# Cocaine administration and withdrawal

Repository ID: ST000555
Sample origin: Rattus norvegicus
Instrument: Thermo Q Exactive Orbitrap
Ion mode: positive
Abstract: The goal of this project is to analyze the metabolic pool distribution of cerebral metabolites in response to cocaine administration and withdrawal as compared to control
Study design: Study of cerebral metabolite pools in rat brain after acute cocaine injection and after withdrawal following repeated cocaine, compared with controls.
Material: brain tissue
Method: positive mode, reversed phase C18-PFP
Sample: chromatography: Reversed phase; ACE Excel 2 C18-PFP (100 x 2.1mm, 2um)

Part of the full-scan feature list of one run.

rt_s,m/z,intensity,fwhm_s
30,154.8,8.9e4,5
31,129.2,5.3e4,5
32,308.2,8.8e4,3
32,318.4,3.8e4,4
32,204.2,3.3e4,6
32,400.6,1.1e5,3
32,161.1,6.4e4,5
32,594.1,4.1e4,4
32,543.1,3.6e4,4
32,423.8,3.3e4,3
32,671.7,3.0e4,3
33,248.8,7.3e4,4
33,515.7,6.1e4,2
33,184.1,5.2e4,4
33,306.5,5.1e4,3
33,142.6,4.6e4,3
33,332.6,4.2e4,5
33,603.1,4.0e4,2
33,260.7,3.6e4,3
33,304.5,1.3e5,2
33,120.2,8.1e4,4
33,247.9,6.6e4,3
33,514.7,6.6e4,4
33,429.5,5.0e4,2
33,231.0,4.8e4,4
33,479.4,4.4e4,2
33,415.5,4.0e4,3
33,302.9,3.8e4,4
33,254.6,3.6e4,2
33,246.2,3.5e4,3
33,432.2,3.2e4,3
33,529.8,3.2e4,3
33,615.4,3.1e4,3
33,246.8,1.3e5,4
33,402.4,1.1e5,3
33,194.9,9.8e4,2
33,251.1,8.7e4,4
33,305.7,7.0e4,2
33,416.6,6.9e4,3
33,513.8,5.7e4,4
